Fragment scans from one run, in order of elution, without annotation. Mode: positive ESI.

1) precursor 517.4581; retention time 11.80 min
517.4553:100 459.4162:39 109.1006:1

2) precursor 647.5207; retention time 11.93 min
647.5264:100 629.5327:15 591.3552:32 589.5042:13 587.4986:80 573.4857:21 545.4532:23 535.2979:42 533.4504:8 531.4371:13 529.4576:52 517.4521:8 515.4421:25 489.4228:9 479.2302:9 475.4161:26 473.4295:9 459.4136:8 445.3626:9 417.3690:18 361.2704:8 207.1344:12 195.0984:8 193.0826:14 183.0618:12 177.0867:8 153.0511:9 123.0413:26

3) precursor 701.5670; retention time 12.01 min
701.5698:100 683.5580:10 643.5257:16 641.5175:8 639.5552:8 627.5111:5 613.5568:16 601.5151:27 597.5427:5 587.4994:19 585.4735:4 543.4406:4 531.4675:4 529.4603:19 529.3881:3 489.3564:4 487.4079:7 473.3882:4 445.2531:6 405.3309:4 321.2373:5 289.2108:6 235.1293:9 193.0826:11 191.0662:3 179.0674:4 173.9336:3 123.0413:9

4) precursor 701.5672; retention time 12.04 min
701.5718:100 683.5413:7 643.5249:13 641.5274:13 639.5572:9 627.5198:8 613.5359:11 601.5118:18 587.5012:14 557.4826:4 529.4522:15 529.3810:7 515.4323:4 489.3462:6 487.4058:5 459.4125:5 445.2554:12 319.2216:4 289.2125:5 277.1370:4 237.1440:4 235.1293:9 235.0921:5 195.0981:4 193.0821:7 181.0822:4 163.0723:4 123.0408:6

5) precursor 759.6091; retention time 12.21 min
759.6039:100 741.5881:10 699.5873:25 685.5627:13 659.5502:10 645.5444:19 641.5385:12 597.5512:15 587.4896:18 573.5193:78 571.5438:26 569.4881:12 559.5059:50 557.5242:12 545.4500:9 529.4534:16 501.4662:43 251.1256:12 251.0900:11 235.1309:15 223.0933:33 209.0779:60 193.0831:18 181.0829:11 177.0886:10 153.0519:12 137.0568:10 123.0413:35

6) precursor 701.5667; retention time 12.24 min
701.5679:100 683.5535:13 655.5531:4 643.5239:12 641.5317:6 639.5652:9 627.5285:10 613.5551:25 601.5266:8 598.2214:2 597.5457:4 587.4910:4 543.4789:9 529.4612:11 499.4428:4 471.4158:3 445.3613:2 277.1788:4 277.1417:4 275.8843:3 251.1249:5 247.1669:4 237.1113:3 235.1301:5 195.0988:6 193.0832:8 137.0956:3 123.0415:7

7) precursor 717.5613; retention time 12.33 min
699.5682:45 657.5463:100 655.5875:43 643.5262:40 629.5658:39 617.5016:29 585.4856:26 571.5074:63 545.4581:31 529.4531:45 515.4379:33 497.2778:34 489.4240:48 251.1253:28 237.1116:31 221.1142:25 209.0779:32 205.1572:30 193.0829:87 181.0835:32 179.0685:44 177.0891:27 169.0469:55 167.0680:31 153.0523:43 137.0571:29 123.0413:75 111.0054:41

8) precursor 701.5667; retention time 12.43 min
701.5685:100 683.5551:10 643.5160:8 642.0540:3 641.5533:11 639.5626:9 628.6070:3 627.5348:11 613.5533:19 609.7985:3 543.4776:9 541.4895:7 529.4520:8 502.6848:2 492.4362:4 489.4231:4 333.2301:2 324.1919:3 298.7910:2 235.1290:5 193.0821:9 190.8893:2 181.0828:4 163.0717:5 123.0407:7 67.9470:2 58.0714:2 53.0657:2

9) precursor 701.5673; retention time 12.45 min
701.5673:100 683.5598:11 643.5136:5 641.5189:5 639.5714:9 627.5260:9 613.5558:14 601.5044:5 585.4769:6 543.4728:10 541.4902:4 529.4476:5 489.4178:4 483.0470:2 459.4122:4 360.6900:2 331.2994:2 330.9514:2 251.1214:3 237.1081:2 237.0340:3 209.0775:3 193.0819:8 179.1041:2 179.0670:2 153.0511:6 123.0407:7 58.0077:2

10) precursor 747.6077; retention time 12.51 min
687.5753:10 673.5604:10 631.5135:6 630.1929:7 585.5126:8 573.5193:100 559.5048:95 553.4490:6 531.4694:16 517.4470:11 515.4730:17 501.4623:100 427.6877:6 360.7210:8 253.1407:6 249.1801:10 237.1098:6 223.0937:8 211.0929:18 197.0780:47 195.0983:8 193.0830:10 181.0826:14 165.0503:5 153.0513:18 137.0568:23 123.0410:56 107.0461:6

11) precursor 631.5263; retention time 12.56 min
613.5536:19 573.4853:8 571.5037:100 569.5245:3 557.4896:17 543.4698:6 529.4581:31 515.4380:13 501.4621:5 499.4437:9 487.4082:6 485.5278:4 473.4267:3 459.4152:10 429.3655:6 373.3076:3 345.2757:5 304.7902:4 303.2293:5 261.1816:3 193.0829:3 137.0568:13 125.0208:5 123.1160:5 123.0412:9 121.1001:3 109.1013:5 69.0699:4

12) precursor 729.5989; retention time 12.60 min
729.6055:100 669.5776:31 641.5703:14 629.5438:17 627.5323:10 615.5229:15 587.4937:4 573.5197:27 571.4938:9 559.4996:17 557.4908:19 544.9861:4 533.5372:4 501.4641:23 453.4834:5 373.3418:5 347.2199:5 337.2353:4 263.1611:5 259.7882:4 253.1392:9 221.1141:5 197.2278:7 193.0835:18 179.0673:23 153.0499:4 123.0408:17 81.0232:5

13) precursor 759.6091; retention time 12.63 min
759.6113:100 741.6066:12 701.5622:9 699.5852:33 685.5590:16 681.4874:6 627.5166:6 611.5746:6 587.4930:10 573.5121:10 541.4801:10 364.9365:6 333.2000:6 277.1383:7 263.1610:6 251.1239:14 237.1079:6 223.0935:11 221.1134:12 211.0925:12 209.0774:20 193.0824:28 181.0823:17 179.0672:15 177.0887:6 153.0515:9 123.0414:31 61.0004:6

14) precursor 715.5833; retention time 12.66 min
715.5861:100 710.9155:4 697.5625:14 673.4513:5 653.5744:13 627.5690:23 617.5961:4 609.5490:6 529.8367:4 452.1063:4 428.1444:4 394.9808:4 360.9983:4 326.7697:4 313.8669:4 237.1104:4 212.0372:4 209.0772:10 197.0776:4 195.0976:4 193.0822:9 181.1594:4 176.9016:4 173.9502:4 123.1159:6 123.0404:4 111.0044:12 54.0325:4

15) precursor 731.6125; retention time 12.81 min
673.5727:6 671.5917:35 669.5980:14 643.5256:7 631.5527:14 617.5422:21 613.5479:20 573.5201:100 559.5030:83 548.8120:6 542.6768:7 501.4626:75 500.0643:6 490.4488:6 443.7154:6 394.7484:7 336.2440:7 235.1298:7 195.0980:40 193.0841:13 181.0830:64 153.0512:7 137.0572:11 123.0411:36 95.0739:6

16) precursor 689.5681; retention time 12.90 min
671.5731:35 647.1657:16 638.4349:17 631.5491:32 629.5470:100 627.5838:34 615.5220:30 601.5640:16 587.4931:53 571.5002:54 557.4855:35 551.6102:15 517.4550:27 464.6552:25 381.4315:14 352.3588:24 332.0871:16 276.2327:15 263.7082:18 195.0632:15 193.0821:33 183.0611:25 181.0827:15 152.0248:16 123.0412:77 122.0758:17 108.9634:17 81.0354:16

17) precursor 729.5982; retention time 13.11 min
711.6058:28 669.9046:13 669.5769:100 655.5495:24 641.6166:54 640.8497:12 629.5434:14 627.5301:12 571.4975:36 515.4724:24 466.9549:19 382.1806:14 291.2288:13 281.7436:13 249.1081:14 237.1087:12 209.0955:15 209.0769:22 179.0662:26 160.0278:14 123.0409:29 59.9991:12 54.9909:13

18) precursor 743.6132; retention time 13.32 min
743.6142:100 685.5679:13 683.5811:9 681.6207:11 669.5653:11 655.5959:26 643.5547:8 638.2202:5 618.7609:5 585.5128:11 569.1471:5 529.4476:5 526.5479:5 516.3601:5 501.4606:5 400.9957:5 380.2242:5 235.0694:6 199.1118:5 193.0843:11 187.8187:5 168.9444:5 137.1553:5 123.0412:9 60.9637:4

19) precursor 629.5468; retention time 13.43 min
629.5463:100 611.5359:19 594.4037:3 571.9988:2 571.4955:3 567.5391:4 541.5290:13 366.1312:2 309.7125:2 293.1696:2 231.9414:1 197.8350:2 133.0850:1 129.1667:1 123.0412:22 85.8947:2 72.9007:1 72.0932:1 61.0598:1 55.9646:1

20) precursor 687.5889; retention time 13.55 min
687.5879:100 669.5686:15 629.5444:13 627.5432:12 625.5825:14 613.5532:17 611.5258:5 599.5764:20 392.2973:4 342.6577:4 327.9970:5 307.3131:4 260.8909:4 224.0363:4 213.9836:4 194.0394:5 193.0844:7 160.1832:4 144.9319:4 134.0347:4 106.9791:4 62.9588:4

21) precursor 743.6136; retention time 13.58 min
743.6143:100 725.6216:6 685.5665:9 683.5793:8 681.6078:11 658.8207:5 655.5881:18 629.5172:5 620.8264:5 575.6312:5 548.4295:5 381.4691:5 367.7036:6 247.1658:5 235.1319:5 193.0829:14 163.0729:6 123.0414:7 63.8995:4 59.0669:4 55.0188:4 53.9795:4

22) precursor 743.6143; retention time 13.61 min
743.6127:100 726.5929:6 697.6702:6 685.5792:6 669.5698:10 655.5919:18 581.4835:6 519.1412:7 497.6826:6 452.0129:6 438.9020:7 433.3482:7 292.0693:6 269.3165:6 249.9606:6 245.9737:5 223.0928:6 193.0836:8 152.0255:6 137.1325:6 137.0583:5 123.0419:10 112.1489:6 94.0942:5 93.0383:5 64.9185:5 60.9534:5

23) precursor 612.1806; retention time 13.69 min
420.9914:21 417.0336:10 375.0768:19 374.0793:7 373.0787:13 357.0667:100 356.0695:36 355.0687:59 346.9731:8 305.0187:9 303.0197:13 301.0583:35 300.0614:17 299.0607:41 287.0096:16 286.0095:10 285.0084:20 270.9748:7 268.9772:8 241.0912:26 240.0951:18 239.0943:54 221.0836:9 169.0515:7 167.0549:32 149.0445:10 114.0729:11 91.0569:42

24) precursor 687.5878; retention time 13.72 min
687.5914:100 669.5675:18 629.5411:10 627.5691:80 625.5864:10 613.5493:47 599.5380:16 595.6482:7 558.5151:6 443.3889:6 386.4652:6 378.8433:6 363.1804:8 344.2309:6 333.9285:6 311.9574:7 277.1376:5 242.0629:7 239.2269:5 193.0824:9 166.8658:5 137.1315:6 123.0794:5 110.0314:5 81.0569:5 72.0902:5 61.0369:5 54.9750:5

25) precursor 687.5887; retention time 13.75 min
687.5882:100 669.5684:7 637.8099:5 629.5411:16 627.5718:36 625.5856:5 613.5545:28 599.5355:12 508.0392:5 495.7194:4 238.8130:4 193.0830:7 112.9968:5 55.0143:4 51.9450:4 50.9827:4

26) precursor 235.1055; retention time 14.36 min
235.1064:100 226.8940:1 217.1593:1 217.1223:1 193.1221:1 189.1279:1 175.1122:2 152.1434:1 151.0386:50 131.9739:1 123.0806:2 111.0532:17

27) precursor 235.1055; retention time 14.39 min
235.1060:100 226.8911:1 217.1591:1 217.1217:2 207.0802:1 193.1217:1 189.1266:1 179.1059:1 177.0894:1 175.1109:2 161.1327:1 161.0965:1 151.0383:47 131.9734:2 111.0531:18 95.0482:1

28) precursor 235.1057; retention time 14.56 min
235.1064:100 217.1585:1 217.1227:1 217.0849:2 211.9274:1 193.1223:1 189.0905:1 175.1111:2 151.0386:50 123.0803:1 111.0532:16

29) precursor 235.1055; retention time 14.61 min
235.1060:100 217.1215:2 217.0863:1 193.1214:2 189.1276:1 189.0896:1 175.1114:2 161.0955:1 151.0384:46 147.0800:1 123.0799:1 111.0531:19

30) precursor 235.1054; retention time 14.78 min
235.1061:100 217.1225:2 217.0867:1 211.9277:1 193.1222:2 193.0863:1 189.1267:1 189.0910:1 177.0894:1 175.1118:2 151.0384:49 137.0958:1 111.0531:18

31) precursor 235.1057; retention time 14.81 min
235.1063:100 217.1589:1 217.1218:2 193.1221:2 193.0851:1 189.1268:1 189.0909:1 177.0901:1 175.1115:2 151.0385:47 133.1006:1 123.0804:1 111.0532:18

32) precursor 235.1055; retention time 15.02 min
235.1057:100 217.1213:1 217.0844:1 193.1218:1 189.1265:1 175.1469:1 175.1118:1 151.0386:46 111.0532:17

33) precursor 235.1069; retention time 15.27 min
235.1059:100 217.1586:3 217.1212:4 193.1220:4 193.0846:2 189.1281:2 189.0894:3 189.0555:2 180.0636:2 175.1118:4 151.0384:54 129.1215:3 124.9466:2 111.0532:19 102.9974:2 100.0940:2 96.1252:2 73.8944:2

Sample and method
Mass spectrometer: LTQ Orbitrap Elite
Run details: run type: standard; material: sea spray aerosol on filter
Project: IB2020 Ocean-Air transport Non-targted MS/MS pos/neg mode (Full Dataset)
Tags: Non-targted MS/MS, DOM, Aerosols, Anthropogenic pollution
